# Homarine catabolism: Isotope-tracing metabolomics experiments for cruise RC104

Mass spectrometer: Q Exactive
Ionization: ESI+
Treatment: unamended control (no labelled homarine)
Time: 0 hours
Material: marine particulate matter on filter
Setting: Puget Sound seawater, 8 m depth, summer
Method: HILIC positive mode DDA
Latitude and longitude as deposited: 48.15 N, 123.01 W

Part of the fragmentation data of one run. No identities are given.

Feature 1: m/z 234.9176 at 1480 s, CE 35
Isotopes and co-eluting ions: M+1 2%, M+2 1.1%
128.9536 100

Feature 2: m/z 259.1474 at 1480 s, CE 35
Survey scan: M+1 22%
222.2147 7
222.2038 6
218.1434 4
194.9555 4
169.1556 4
129.9066 4
128.9536 100
70.9304 4
69.9189 4
66.9696 3

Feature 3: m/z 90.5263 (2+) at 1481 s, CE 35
93.6317 4
88.0237 13
85.5210 8
79.0185 8
76.5158 25
73.0848 7
72.0815 100
72.0450 9
70.0658 4
67.5107 16
67.1108 3
62.0059 4
61.9218 3
60.0451 11
57.4234 3
57.4216 3
56.9656 42
55.2403 3

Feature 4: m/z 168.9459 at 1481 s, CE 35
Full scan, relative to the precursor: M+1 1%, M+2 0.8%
128.9536 100

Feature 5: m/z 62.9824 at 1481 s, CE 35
62.9825 100
56.7398 1
53.3952 1
52.5801 1

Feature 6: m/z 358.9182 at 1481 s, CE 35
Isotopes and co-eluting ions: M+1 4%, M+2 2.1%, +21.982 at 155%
340.8818 12
234.9175 4
128.9536 100

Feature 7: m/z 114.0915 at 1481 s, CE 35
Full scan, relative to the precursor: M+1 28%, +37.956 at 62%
114.0916 100
97.0844 2
97.0652 2
96.0812 7
86.0607 1
79.0549 5
74.0482 1
72.0814 2
71.0863 1
71.0692 2
70.0658 2
70.0229 1
69.0706 6
68.0501 1

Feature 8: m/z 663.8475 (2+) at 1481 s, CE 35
800.7614 3
764.7388 28
658.7744 4
447.3477 5
446.8461 100
128.9536 72

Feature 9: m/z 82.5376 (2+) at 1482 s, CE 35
118.0352 4
100.0248 7
82.5377 6
80.0350 29
71.5300 9
71.0298 100
62.0246 3

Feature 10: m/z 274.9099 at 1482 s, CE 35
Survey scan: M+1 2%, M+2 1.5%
274.9102 7
234.9178 6
128.9536 100

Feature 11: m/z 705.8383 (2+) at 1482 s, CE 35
910.6970 2
888.7150 2
870.7029 6
822.7422 14
800.7614 2
764.7386 28
658.7748 7
467.3438 6
466.8423 100
446.8457 12
128.9536 74

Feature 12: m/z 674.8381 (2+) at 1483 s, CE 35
910.6927 2
888.7142 2
870.7028 7
822.7416 17
800.7590 3
764.7388 33
658.7750 8
467.3441 6
466.8423 100
446.8460 22
213.9875 4
144.9274 2
128.9536 98

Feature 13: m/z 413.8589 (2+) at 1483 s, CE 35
698.7675 4
658.7752 3
592.8032 3
128.9536 100
62.9825 3

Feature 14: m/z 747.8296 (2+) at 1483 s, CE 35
888.7144 19
871.7059 3
870.7032 47
764.7395 8
658.7750 5
500.3303 5
499.8285 80
128.9536 100

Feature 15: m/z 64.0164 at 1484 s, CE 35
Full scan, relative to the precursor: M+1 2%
61.5962 93
58.4103 100
56.3270 89

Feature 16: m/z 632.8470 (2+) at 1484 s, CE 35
764.7389 9
464.8571 6
446.8460 100
358.8923 2
340.8821 8
234.9176 2
128.9536 62

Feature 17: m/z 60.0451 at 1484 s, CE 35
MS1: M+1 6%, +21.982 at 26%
60.0452 100

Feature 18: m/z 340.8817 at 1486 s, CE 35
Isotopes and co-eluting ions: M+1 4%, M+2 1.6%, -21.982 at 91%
340.8818 12
234.9177 8
128.9536 100

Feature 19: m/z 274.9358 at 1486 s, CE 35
234.9177 5
128.9536 100

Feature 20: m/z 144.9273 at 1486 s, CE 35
144.9275 100
121.9663 1
111.9688 1
97.0416 1
56.0504 1

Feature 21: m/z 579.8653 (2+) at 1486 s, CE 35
938.7763 2
658.7750 41
552.8108 3
393.8639 31
214.2053 14
214.1923 7
128.9536 100

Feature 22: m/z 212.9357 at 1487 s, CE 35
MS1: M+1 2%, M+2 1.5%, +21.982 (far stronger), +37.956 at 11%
170.3324 2
168.9466 2
128.9536 100
106.1531 2
103.0697 2
96.4545 2
83.6781 2
70.2713 2
62.3699 3
62.3017 2
57.6952 3
57.6901 2

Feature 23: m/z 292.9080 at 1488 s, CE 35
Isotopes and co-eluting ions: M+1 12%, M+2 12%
292.9080 21
226.9364 9
146.9256 3
128.9536 100

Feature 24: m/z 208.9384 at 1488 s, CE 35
128.9536 100

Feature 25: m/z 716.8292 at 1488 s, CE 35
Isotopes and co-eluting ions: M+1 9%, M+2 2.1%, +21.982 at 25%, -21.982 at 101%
504.8493 3
499.8286 6
486.8386 57
446.8462 22
340.8821 6
128.9536 100
62.9824 2

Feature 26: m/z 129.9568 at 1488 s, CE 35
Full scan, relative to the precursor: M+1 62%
129.9570 100
62.9825 15
57.9721 1

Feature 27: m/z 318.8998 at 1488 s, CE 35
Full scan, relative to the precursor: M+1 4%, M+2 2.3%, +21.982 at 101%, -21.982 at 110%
274.9100 24
234.9177 6
128.9536 100

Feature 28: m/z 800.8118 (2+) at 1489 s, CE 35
976.6672 15
870.7034 3
764.7387 2
553.3118 2
552.8103 100
446.8461 3
128.9536 63

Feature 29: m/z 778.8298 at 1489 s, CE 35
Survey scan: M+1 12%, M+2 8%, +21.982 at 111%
504.8496 6
486.8387 100
464.8574 3
446.8463 32
340.8819 9
219.2758 2
128.9536 62

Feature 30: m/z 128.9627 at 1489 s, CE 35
64.8902 4
62.9825 100

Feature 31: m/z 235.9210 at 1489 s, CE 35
129.9570 99
128.9536 100
62.9825 3

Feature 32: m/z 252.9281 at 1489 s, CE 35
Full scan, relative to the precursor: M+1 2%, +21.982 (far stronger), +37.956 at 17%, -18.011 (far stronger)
234.9177 6
226.9364 7
213.9208 4
146.9255 3
128.9536 100

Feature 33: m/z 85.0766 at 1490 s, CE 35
85.0766 100
68.0502 11
68.0250 1
62.9824 2
58.0659 19

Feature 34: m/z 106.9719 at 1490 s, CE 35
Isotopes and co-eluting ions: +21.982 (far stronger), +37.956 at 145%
102.5569 81
101.6320 91
94.0273 83
87.9639 97
71.7330 100
67.8104 90
62.5169 81
52.7406 81

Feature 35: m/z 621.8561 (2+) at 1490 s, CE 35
698.7671 30
658.7750 28
552.8118 4
414.3614 4
413.8601 96
217.6104 5
128.9536 100

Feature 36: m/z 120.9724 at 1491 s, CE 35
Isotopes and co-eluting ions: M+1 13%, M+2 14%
120.9724 32
62.9825 100
62.1346 7
61.8805 7
59.7482 9
57.5463 8
57.5175 8
57.4823 12
55.4641 8
55.4077 9
55.4041 8
53.4408 7

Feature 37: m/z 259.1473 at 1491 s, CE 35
148.1332 2
128.9536 100
80.9750 2
76.0402 2
62.9828 3

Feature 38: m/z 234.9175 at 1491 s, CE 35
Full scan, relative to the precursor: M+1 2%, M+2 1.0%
128.9536 100

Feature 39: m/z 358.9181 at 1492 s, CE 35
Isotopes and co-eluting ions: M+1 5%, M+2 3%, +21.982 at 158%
340.8818 11
234.9176 3
146.9256 2
128.9536 100

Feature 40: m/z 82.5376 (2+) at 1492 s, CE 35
118.0351 4
100.0248 7
82.5376 5
80.0350 27
71.5299 8
71.0298 100
62.0245 3

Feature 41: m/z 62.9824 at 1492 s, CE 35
62.9825 100
57.5912 2
57.1934 2
51.8674 2

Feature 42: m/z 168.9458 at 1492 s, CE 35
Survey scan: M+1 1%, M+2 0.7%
128.9536 100

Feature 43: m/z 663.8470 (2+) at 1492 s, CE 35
800.7599 3
764.7388 28
658.7761 5
447.3476 4
446.8460 100
128.9536 74

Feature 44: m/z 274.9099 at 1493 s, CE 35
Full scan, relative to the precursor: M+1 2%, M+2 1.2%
274.9101 7
234.9177 5
128.9536 100

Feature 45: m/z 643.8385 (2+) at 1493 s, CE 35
910.6954 2
888.7133 5
870.7026 4
822.7416 15
800.7598 4
764.7387 27
658.7748 6
488.8314 5
467.3442 5
466.8425 79
446.8462 27
128.9536 100

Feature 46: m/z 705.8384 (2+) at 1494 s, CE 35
910.6971 2
888.7145 3
870.7028 6
822.7418 17
800.7622 3
764.7388 29
658.7752 7
467.3437 6
466.8426 100
446.8461 13
144.9275 2
128.9536 79

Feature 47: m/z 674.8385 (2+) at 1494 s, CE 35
910.6937 3
888.7134 3
870.7034 6
822.7422 15
800.7603 4
764.7390 30
658.7749 8
467.3445 6
466.8425 97
446.8463 21
213.9865 3
144.9275 13
128.9536 100

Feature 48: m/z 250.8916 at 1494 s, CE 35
144.9274 100
128.9536 7

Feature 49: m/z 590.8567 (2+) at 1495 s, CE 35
698.7675 28
658.7749 24
552.8104 2
538.8495 3
413.8600 61
128.9536 100

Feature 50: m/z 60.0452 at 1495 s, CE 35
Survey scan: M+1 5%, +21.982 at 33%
60.0452 100

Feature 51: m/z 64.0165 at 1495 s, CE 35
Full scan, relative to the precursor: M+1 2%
60.1384 94
56.8305 88
55.7135 91
53.8272 95
53.7075 100
50.8116 89

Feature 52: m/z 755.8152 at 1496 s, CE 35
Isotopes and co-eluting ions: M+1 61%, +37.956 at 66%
569.7877 10
568.7838 5
226.9737 4
184.2348 2
161.0306 3
154.8705 3
145.9310 4
144.9274 100
143.0677 3
128.9536 63
122.9456 8
115.0475 3
89.0151 3
78.9563 30
62.9824 21

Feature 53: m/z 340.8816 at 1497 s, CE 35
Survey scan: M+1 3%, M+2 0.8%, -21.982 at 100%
340.8818 12
234.9176 8
128.9536 100

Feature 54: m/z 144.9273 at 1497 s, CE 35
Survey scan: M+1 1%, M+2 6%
144.9274 100
114.1147 1
102.8719 1
102.0951 1
89.0454 1
66.0244 1

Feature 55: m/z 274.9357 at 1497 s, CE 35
234.9177 5
128.9536 100

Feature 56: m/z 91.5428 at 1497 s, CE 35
80.0350 100
72.9099 30
69.9526 34
67.0706 32

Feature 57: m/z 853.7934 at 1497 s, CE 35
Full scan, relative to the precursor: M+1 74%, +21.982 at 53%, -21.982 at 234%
614.7917 5
605.7927 30
128.9536 100
62.9825 3

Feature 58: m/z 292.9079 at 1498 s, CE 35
292.9079 22
226.9363 9
146.9256 8
128.9536 100

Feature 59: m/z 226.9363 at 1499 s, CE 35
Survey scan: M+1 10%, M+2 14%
226.9363 2
128.9536 100

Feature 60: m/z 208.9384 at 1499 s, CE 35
128.9535 100

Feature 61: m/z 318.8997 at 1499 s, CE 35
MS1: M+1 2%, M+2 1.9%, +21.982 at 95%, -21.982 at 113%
274.9101 28
234.9177 5
128.9536 100

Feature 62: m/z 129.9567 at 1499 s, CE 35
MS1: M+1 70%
129.9570 100
124.0611 1
76.9441 1
62.9825 17

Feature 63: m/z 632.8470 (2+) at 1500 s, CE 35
764.7392 7
464.8572 6
446.8461 100
358.8924 3
340.8819 10
234.9178 3
128.9536 69
